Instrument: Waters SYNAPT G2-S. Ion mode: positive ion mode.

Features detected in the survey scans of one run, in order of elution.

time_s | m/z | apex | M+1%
72 | 302.067 | 1.3e3 | -
72 | 124.076 | 1.2e3 | -
72 | 432.150 | 1.2e3 | -
72 | 212.053 | 1.2e3 | -
72 | 453.080 | 1.1e3 | -
72 | 206.118 | 1.1e3 | -
72 | 437.104 | 1.0e3 | -
72 | 198.088 | 9.2e2 | -
72 | 261.108 | 7.1e2 | -
72 | 139.087 | 6.8e2 | -
72 | 203.048 | 4.6e2 | -
72 | 278.066 | 4.0e2 | -
72 | 374.145 | 3.6e2 | -
73 | 198.075 | 5.7e3 | 10
73 | 170.045 | 5.1e3 | -
73 | 156.113 | 2.3e3 | -
73 | 347.157 | 2.0e3 | -
73 | 137.060 | 1.9e3 | -
73 | 483.121 | 1.8e3 | -
73 | 119.016 | 8.4e2 | -
73 | 327.101 | 7.6e2 | -
73 | 253.082 | 7.3e2 | -
73 | 124.039 | 6.7e2 | -
73 | 284.124 | 6.4e2 | -
74 | 265.085 | 6.5e3 | -
74 | 169.061 | 4.2e3 | -
74 | 222.079 | 3.6e3 | -
74 | 184.108 | 3.4e3 | -
74 | 343.161 | 3.0e3 | -
74 | 353.084 | 3.0e3 | -
74 | 169.049 | 2.3e3 | -
74 | 218.103 | 1.9e3 | -
74 | 240.086 | 1.8e3 | -
74 | 219.080 | 1.5e3 | -
74 | 147.048 | 1.3e3 | -
74 | 255.134 | 8.9e2 | -
74 | 288.103 | 5.9e2 | -
75 | 221.092 | 7.3e3 | -
75 | 175.086 | 5.9e3 | -
75 | 301.139 | 4.4e3 | -
75 | 230.113 | 4.0e3 | -
75 | 237.123 | 3.2e3 | -
75 | 137.046 | 1.6e3 | -
75 | 235.108 | 1.2e3 | -
75 | 299.134 | 6.9e2 | -
75 | 304.102 | 5.6e2 | -
76 | 122.026 | 7.7e3 | -
76 | 315.065 | 6.9e3 | -
76 | 128.070 | 6.7e3 | -
76 | 240.036 | 5.5e3 | -
76 | 212.103 | 5.2e3 | -
76 | 173.092 | 5.0e3 | -
76 | 149.071 | 4.9e3 | -
76 | 254.111 | 3.5e3 | -
76 | 332.091 | 3.1e3 | -
76 | 291.084 | 2.0e3 | -
76 | 303.070 | 1.9e3 | -
76 | 115.039 | 1.0e3 | -
76 | 156.077 | 4.5e2 | -
77 | 184.097 | 5.9e3 | -
77 | 578.266 | 3.9e3 | -
77 | 289.048 | 3.7e3 | -
77 | 168.066 | 2.7e3 | -
77 | 160.079 | 2.5e3 | -
77 | 262.018 | 1.7e3 | -
77 | 214.017 | 1.3e3 | -
77 | 271.039 | 1.0e3 | -
77 | 261.055 | 8.1e2 | -
77 | 302.137 | 6.1e2 | -
77 | 260.058 | 5.2e2 | -
77 | 216.086 | 5.0e2 | -
77 | 478.189 | 3.8e2 | -
78 | 162.022 | 5.3e3 | -
78 | 456.207 | 3.6e3 | -
78 | 414.197 | 1.8e3 | -
78 | 543.252 | 1.8e3 | -
78 | 121.065 | 1.6e3 | -
78 | 342.119 | 1.3e3 | -
78 | 315.167 | 5.6e2 | -
79 | 226.069 | 4.5e3 | -
79 | 326.073 | 4.2e3 | -
79 | 228.086 | 1.6e3 | -
79 | 123.055 | 1.1e3 | -
79 | 339.069 | 1.0e3 | -
79 | 114.055 | 7.9e2 | -
79 | 298.175 | 7.7e2 | -
79 | 618.260 | 5.2e2 | -
80 | 198.076 | 7.3e3 | -
80 | 136.076 | 5.2e3 | -
80 | 195.076 | 5.1e3 | -
80 | 296.161 | 4.2e3 | -
80 | 160.076 | 4.0e3 | -
80 | 134.060 | 3.7e3 | -
80 | 293.114 | 3.5e3 | -
80 | 180.066 | 2.8e3 | -
80 | 188.092 | 2.2e3 | -
80 | 289.087 | 1.9e3 | -
80 | 299.161 | 1.4e3 | -
80 | 327.166 | 1.2e3 | -
80 | 341.047 | 1.1e3 | -
80 | 246.097 | 9.6e2 | -
80 | 253.119 | 7.5e2 | -
80 | 255.132 | 6.9e2 | -
80 | 240.135 | 6.2e2 | -
80 | 412.085 | 6.2e2 | -
80 | 287.074 | 5.3e2 | -
81 | 174.149 | 7.9e3 | -
81 | 150.091 | 6.8e3 | -
81 | 226.119 | 5.7e3 | -
81 | 265.085 | 5.7e3 | -
81 | 187.108 | 4.3e3 | -
81 | 272.124 | 4.1e3 | -
81 | 182.118 | 2.6e3 | -
81 | 399.126 | 2.5e3 | -
81 | 244.129 | 1.9e3 | -
81 | 162.111 | 1.8e3 | -
81 | 171.077 | 1.3e3 | -
81 | 141.066 | 1.1e3 | -
81 | 248.058 | 5.0e2 | -
83 | 282.145 | 7.3e3 | -
83 | 265.129 | 6.2e3 | -
83 | 217.118 | 6.2e3 | -
83 | 584.267 | 6.1e3 | -
83 | 251.103 | 5.7e3 | -
83 | 175.108 | 4.8e3 | -
83 | 211.108 | 4.1e3 | -
83 | 139.087 | 3.5e3 | -
83 | 310.176 | 2.7e3 | -
83 | 286.177 | 2.3e3 | -
83 | 167.071 | 2.3e3 | -
83 | 195.065 | 2.2e3 | -
83 | 171.113 | 2.2e3 | -
83 | 130.086 | 2.0e3 | -
83 | 191.082 | 1.9e3 | -
83 | 109.028 | 1.7e3 | -
83 | 214.119 | 1.6e3 | -
83 | 129.103 | 1.4e3 | -
83 | 165.065 | 9.6e2 | -
83 | 148.076 | 9.0e2 | -
83 | 258.097 | 8.6e2 | -
83 | 237.086 | 8.3e2 | -
84 | 210.076 | 5.8e3 | -
84 | 196.097 | 5.6e3 | -
84 | 153.102 | 3.2e3 | -
84 | 198.112 | 2.6e3 | -
84 | 259.129 | 1.9e3 | -
84 | 247.075 | 1.5e3 | -
84 | 403.119 | 1.3e3 | -
84 | 166.050 | 1.2e3 | -
84 | 260.113 | 1.0e3 | -
84 | 270.097 | 1.0e3 | -
85 | 598.282 | 7.5e3 | -
85 | 162.022 | 7.0e3 | -
85 | 268.166 | 6.7e3 | -
85 | 163.087 | 5.7e3 | -
85 | 511.249 | 5.5e3 | -
85 | 118.087 | 4.3e3 | -
85 | 553.261 | 4.2e3 | -
85 | 170.081 | 4.1e3 | -
85 | 272.113 | 3.4e3 | -
85 | 230.102 | 3.2e3 | -
85 | 198.124 | 2.5e3 | -
85 | 190.053 | 2.3e3 | -
85 | 284.160 | 2.3e3 | -
85 | 383.193 | 1.8e3 | -
85 | 241.129 | 1.3e3 | -
85 | 228.134 | 1.3e3 | -
85 | 203.084 | 7.4e2 | -
85 | 234.077 | 6.9e2 | -
85 | 270.145 | 6.8e2 | -
86 | 279.100 | 7.8e3 | -
86 | 212.092 | 5.6e3 | -
86 | 213.087 | 5.4e3 | -
86 | 150.057 | 4.7e3 | -
86 | 215.139 | 3.2e3 | -
86 | 257.114 | 2.5e3 | -
86 | 349.140 | 2.1e3 | -
86 | 232.155 | 2.0e3 | -
86 | 315.102 | 2.0e3 | -
86 | 120.045 | 1.4e3 | -
87 | 171.065 | 8.1e3 | -
87 | 189.124 | 7.7e3 | -
87 | 160.042 | 7.6e3 | -
87 | 190.144 | 6.3e3 | -
87 | 169.097 | 5.5e3 | -
87 | 122.060 | 5.4e3 | -
87 | 180.102 | 4.4e3 | -
87 | 296.161 | 3.3e3 | -
87 | 249.124 | 1.8e3 | -
87 | 333.116 | 1.7e3 | -
87 | 111.044 | 1.4e3 | -
87 | 324.191 | 1.2e3 | -
87 | 202.086 | 7.4e2 | -
88 | 156.102 | 7.6e3 | -
88 | 244.062 | 5.7e3 | -
88 | 292.119 | 5.2e3 | -
88 | 328.140 | 5.1e3 | -
88 | 204.069 | 4.7e3 | -
88 | 311.160 | 4.3e3 | -
88 | 163.042 | 4.0e3 | -
88 | 178.086 | 3.4e3 | -
88 | 245.096 | 2.8e3 | -
88 | 222.078 | 2.7e3 | -
88 | 408.185 | 2.7e3 | -
88 | 322.175 | 2.6e3 | -
88 | 149.060 | 2.4e3 | -
88 | 200.092 | 2.4e3 | -
88 | 264.123 | 2.2e3 | -
88 | 226.119 | 2.0e3 | -
88 | 384.187 | 1.8e3 | -
88 | 312.156 | 1.7e3 | -
88 | 279.094 | 1.7e3 | -
88 | 214.107 | 1.6e3 | -
88 | 238.094 | 1.3e3 | -
88 | 284.110 | 1.1e3 | -
88 | 132.080 | 7.8e2 | -
89 | 209.092 | 8.2e3 | -
89 | 281.107 | 7.9e3 | -
89 | 271.128 | 6.5e3 | -
89 | 310.141 | 6.0e3 | -
89 | 375.223 | 5.8e3 | -
89 | 190.087 | 5.3e3 | -
89 | 194.118 | 5.1e3 | -
89 | 256.118 | 4.7e3 | -
89 | 180.067 | 4.6e3 | -
89 | 164.071 | 3.9e3 | -
89 | 262.164 | 2.6e3 | -
89 | 241.118 | 2.2e3 | -
89 | 211.145 | 2.0e3 | -
89 | 139.039 | 2.0e3 | -
89 | 273.111 | 1.2e3 | -
89 | 175.087 | 1.1e3 | -
89 | 158.060 | 6.7e2 | -
90 | 183.066 | 7.6e3 | -
90 | 165.055 | 6.3e3 | -
90 | 225.124 | 6.2e3 | -
90 | 196.097 | 6.1e3 | -
90 | 309.144 | 5.7e3 | -
90 | 340.186 | 5.0e3 | -
90 | 136.076 | 4.9e3 | -
90 | 124.076 | 4.9e3 | -
90 | 199.144 | 4.8e3 | -
90 | 313.139 | 4.7e3 | -
90 | 112.076 | 4.6e3 | -
90 | 142.086 | 4.5e3 | -
90 | 268.165 | 4.3e3 | -
90 | 159.029 | 3.6e3 | -
90 | 257.150 | 3.2e3 | -
90 | 294.181 | 2.9e3 | -
90 | 138.091 | 2.4e3 | -
90 | 326.171 | 2.2e3 | -
90 | 230.048 | 1.6e3 | -
90 | 381.171 | 1.2e3 | -
90 | 179.118 | 1.2e3 | -
91 | 294.058 | 6.8e3 | -
91 | 183.076 | 5.6e3 | -
91 | 301.139 | 5.1e3 | -
91 | 170.081 | 4.7e3 | -
91 | 272.124 | 3.1e3 | -
91 | 240.086 | 2.0e3 | -
91 | 317.128 | 1.9e3 | -
91 | 224.092 | 1.8e3 | -
91 | 330.114 | 1.7e3 | -
91 | 327.156 | 1.6e3 | -
91 | 281.113 | 1.6e3 | -
91 | 328.150 | 1.3e3 | -
91 | 232.118 | 1.2e3 | -
91 | 293.150 | 1.2e3 | -
91 | 252.140 | 9.5e2 | -
91 | 350.171 | 6.2e2 | -
92 | 167.081 | 7.2e3 | -
92 | 336.155 | 7.0e3 | -
92 | 154.087 | 5.2e3 | -
92 | 296.160 | 5.0e3 | -
92 | 121.029 | 4.9e3 | -
92 | 184.108 | 4.5e3 | -
92 | 185.129 | 4.1e3 | -
92 | 282.181 | 3.6e3 | -
92 | 295.128 | 3.6e3 | -
92 | 207.113 | 3.0e3 | -
92 | 122.026 | 2.6e3 | -
92 | 294.137 | 2.2e3 | -
92 | 193.098 | 2.1e3 | -
92 | 153.055 | 2.1e3 | -
92 | 295.165 | 2.1e3 | -
92 | 167.118 | 2.0e3 | -
92 | 148.112 | 1.7e3 | -
92 | 194.081 | 1.6e3 | -
92 | 268.080 | 1.5e3 | -
92 | 165.102 | 1.4e3 | -
92 | 312.106 | 1.4e3 | -
92 | 257.060 | 1.3e3 | -
92 | 264.089 | 1.3e3 | -
92 | 312.192 | 7.0e2 | -
92 | 352.185 | 6.3e2 | -
93 | 126.055 | 5.2e3 | -
93 | 136.039 | 4.9e3 | -
93 | 151.087 | 4.6e3 | -
93 | 152.107 | 3.5e3 | -
93 | 292.165 | 2.3e3 | -
93 | 101.060 | 2.2e3 | -
93 | 300.157 | 1.9e3 | -
93 | 169.050 | 1.8e3 | -
93 | 331.150 | 1.8e3 | -
93 | 173.129 | 1.3e3 | -
93 | 250.072 | 9.6e2 | -
94 | 626.314 | 7.7e3 | -
94 | 197.092 | 4.8e3 | -
94 | 154.098 | 3.5e3 | -
94 | 315.155 | 3.3e3 | -
94 | 179.081 | 3.3e3 | -
94 | 176.107 | 2.0e3 | -
94 | 266.102 | 1.3e3 | -
94 | 439.169 | 1.2e3 | -
94 | 234.079 | 1.2e3 | -
95 | 245.150 | 6.0e3 | -
95 | 224.129 | 4.1e3 | -
95 | 229.118 | 3.8e3 | -
95 | 174.058 | 3.8e3 | -
95 | 176.071 | 3.2e3 | -
95 | 196.061 | 2.9e3 | -
95 | 333.148 | 2.7e3 | -
95 | 367.149 | 2.3e3 | -
95 | 296.196 | 1.7e3 | -
95 | 222.112 | 1.1e3 | -
95 | 192.065 | 1.1e3 | -
95 | 228.124 | 9.6e2 | -
95 | 326.207 | 9.5e2 | -
95 | 217.097 | 9.4e2 | -
95 | 193.133 | 8.9e2 | -
95 | 308.197 | 7.6e2 | -
96 | 132.102 | 7.0e3 | -
96 | 286.140 | 5.9e3 | -
96 | 384.092 | 5.1e3 | -
96 | 241.071 | 4.2e3 | -
96 | 208.061 | 4.0e3 | -
96 | 186.112 | 3.4e3 | -
96 | 177.055 | 3.4e3 | -
96 | 244.130 | 3.1e3 | -
96 | 306.144 | 2.6e3 | -
96 | 681.356 | 2.3e3 | -
96 | 164.107 | 2.1e3 | -
96 | 241.105 | 1.8e3 | -
96 | 339.156 | 1.8e3 | -
96 | 206.082 | 1.8e3 | -
96 | 251.103 | 1.8e3 | -
96 | 195.065 | 1.7e3 | -
96 | 266.141 | 1.6e3 | -
96 | 269.113 | 1.6e3 | -
96 | 335.165 | 1.5e3 | -
96 | 252.123 | 1.4e3 | -
96 | 181.049 | 1.3e3 | -
97 | 205.097 | 8.0e3 | -
97 | 206.118 | 6.2e3 | -
97 | 179.070 | 6.0e3 | -
97 | 255.134 | 5.0e3 | -
97 | 118.065 | 4.3e3 | -
97 | 310.176 | 4.1e3 | -
97 | 180.113 | 4.0e3 | -
97 | 261.144 | 3.0e3 | -
97 | 223.144 | 2.8e3 | -
97 | 267.098 | 2.7e3 | -
97 | 237.123 | 2.6e3 | -
97 | 164.037 | 2.5e3 | -
97 | 197.080 | 2.5e3 | -
97 | 341.171 | 8.6e2 | -
99 | 207.066 | 6.5e3 | -
99 | 163.040 | 5.8e3 | -
99 | 382.110 | 5.1e3 | -
99 | 313.140 | 4.9e3 | -
99 | 130.050 | 4.9e3 | -
99 | 195.113 | 4.0e3 | -
99 | 225.076 | 3.2e3 | -
99 | 226.070 | 3.1e3 | -
99 | 123.044 | 2.8e3 | -
99 | 422.202 | 2.7e3 | -
99 | 140.071 | 2.6e3 | -
99 | 203.082 | 1.9e3 | -
99 | 357.165 | 1.8e3 | -
99 | 187.109 | 1.6e3 | -
99 | 162.091 | 1.4e3 | -
99 | 282.152 | 1.0e3 | -
99 | 280.118 | 9.5e2 | -
99 | 246.077 | 9.5e2 | -
99 | 321.144 | 9.2e2 | -
99 | 235.145 | 8.6e2 | -
99 | 327.141 | 8.6e2 | -
100 | 156.102 | 7.6e3 | -
100 | 236.092 | 6.4e3 | -
100 | 253.155 | 6.0e3 | -
100 | 239.139 | 5.2e3 | -
100 | 155.070 | 5.0e3 | -
100 | 287.160 | 4.1e3 | -
100 | 198.076 | 3.7e3 | -
100 | 219.114 | 3.5e3 | -
100 | 277.155 | 3.4e3 | -
100 | 178.086 | 3.4e3 | -
100 | 247.108 | 3.2e3 | -
100 | 277.119 | 2.1e3 | -
100 | 250.144 | 2.0e3 | -
